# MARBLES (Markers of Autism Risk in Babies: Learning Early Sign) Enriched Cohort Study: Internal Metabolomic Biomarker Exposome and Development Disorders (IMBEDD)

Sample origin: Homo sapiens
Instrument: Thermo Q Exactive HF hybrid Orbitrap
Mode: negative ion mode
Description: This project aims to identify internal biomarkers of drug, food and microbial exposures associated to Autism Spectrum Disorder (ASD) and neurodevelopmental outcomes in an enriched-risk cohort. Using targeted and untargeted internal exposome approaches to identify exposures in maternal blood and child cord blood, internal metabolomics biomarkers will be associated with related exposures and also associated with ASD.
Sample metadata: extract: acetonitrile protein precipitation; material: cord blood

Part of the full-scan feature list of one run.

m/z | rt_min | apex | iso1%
468.918 | 0.89 | 8.9e4 | -
562.841 | 0.89 | 8.0e4 | -
482.892 | 0.89 | 8.0e4 | -
414.905 | 0.89 | 6.6e4 | -
642.829 | 0.89 | 6.5e4 | -
142.983 | 0.89 | 6.5e4 | -
338.868 | 0.89 | 5.3e4 | -
400.946 | 0.90 | 2.2e5 | -
264.971 | 0.90 | 1.8e5 | -
346.974 | 0.90 | 1.2e5 | -
612.840 | 0.90 | 1.1e5 | -
514.882 | 0.90 | 1.0e5 | -
674.821 | 0.90 | 8.9e4 | -
322.899 | 0.90 | 6.6e4 | -
520.890 | 0.90 | 1.8e5 | -
117.216 | 0.90 | 1.2e5 | -
552.838 | 0.90 | 8.7e4 | -
416.921 | 0.90 | 7.7e4 | -
516.840 | 0.90 | 6.8e4 | -
564.896 | 0.90 | 6.1e4 | -
742.807 | 0.90 | 5.6e4 | -
480.934 | 0.90 | 5.4e4 | -
117.214 | 0.90 | 1.9e5 | -
117.234 | 0.90 | 1.6e5 | -
466.918 | 0.90 | 1.3e5 | -
446.894 | 0.90 | 5.1e4 | -
117.213 | 0.91 | 5.0e5 | -
117.193 | 0.91 | 1.7e5 | -
552.879 | 0.91 | 1.2e5 | -
642.851 | 0.91 | 1.2e5 | -
658.845 | 0.91 | 6.2e4 | -
264.952 | 0.91 | 5.2e4 | -
146.058 | 0.91 | 4.0e4 | -
614.856 | 0.91 | 6.6e4 | -
181.977 | 0.92 | 1.3e5 | -
530.855 | 0.92 | 7.0e4 | -
550.879 | 0.92 | 1.1e5 | -
189.114 | 0.92 | 7.2e4 | -
320.935 | 0.92 | 6.3e4 | -
112.978 | 0.93 | 1.6e5 | -
375.037 | 0.93 | 5.7e4 | -
748.817 | 0.93 | 4.3e4 | -
129.963 | 0.93 | 8.2e4 | -
468.934 | 0.93 | 7.0e4 | -
626.877 | 0.93 | 6.7e4 | -
130.059 | 0.93 | 6.2e4 | -
155.108 | 0.93 | 5.3e4 | -
324.891 | 0.93 | 2.7e4 | -
568.854 | 0.94 | 9.7e4 | -
289.957 | 0.94 | 6.0e4 | -
404.897 | 0.94 | 5.3e4 | -
444.936 | 0.94 | 4.8e4 | -
207.019 | 0.94 | 4.2e4 | -
92.007 | 0.94 | 5.8e4 | -
672.861 | 0.94 | 5.5e4 | -
498.290 | 0.94 | 5.7e5 | 36
497.295 | 0.94 | 5.3e5 | -
223.020 | 0.94 | 3.8e5 | -
114.990 | 0.94 | 2.3e5 | -
590.836 | 0.94 | 2.0e5 | -
504.916 | 0.94 | 1.2e5 | -
441.265 | 0.94 | 1.1e5 | -
754.846 | 0.94 | 1.0e5 | -
398.988 | 0.94 | 9.3e4 | -
688.836 | 0.94 | 9.0e4 | -
521.869 | 0.94 | 6.0e4 | -
496.949 | 0.94 | 5.5e4 | -
182.978 | 0.94 | 5.4e4 | -
508.890 | 0.94 | 5.3e4 | -
453.286 | 0.94 | 5.0e4 | -
604.873 | 0.95 | 1.2e5 | -
670.882 | 0.95 | 1.0e5 | -
210.008 | 0.95 | 8.1e4 | -
252.948 | 0.95 | 7.7e4 | -
452.960 | 0.95 | 7.1e4 | -
338.868 | 0.95 | 5.5e4 | -
161.046 | 0.95 | 4.6e4 | -
117.231 | 0.95 | 2.6e5 | -
249.964 | 0.95 | 1.8e5 | -
588.878 | 0.95 | 1.5e5 | -
770.820 | 0.95 | 9.8e4 | -
509.258 | 0.95 | 9.0e4 | -
738.870 | 0.95 | 8.4e4 | -
397.170 | 0.95 | 8.4e4 | -
430.921 | 0.95 | 8.2e4 | -
702.831 | 0.95 | 7.1e4 | -
451.271 | 0.95 | 6.3e4 | -
596.886 | 0.95 | 5.4e4 | -
618.869 | 0.96 | 1.2e5 | -
334.927 | 0.96 | 3.5e4 | -
117.207 | 0.96 | 1.9e5 | -
604.852 | 0.96 | 1.5e5 | -
602.894 | 0.96 | 1.2e5 | -
616.910 | 0.96 | 1.0e5 | -
656.866 | 0.96 | 9.7e4 | -
684.899 | 0.96 | 6.9e4 | -
398.190 | 0.96 | 6.7e4 | -
772.798 | 0.96 | 5.5e4 | -
469.901 | 0.96 | 5.3e4 | -
762.833 | 0.96 | 4.7e4 | -
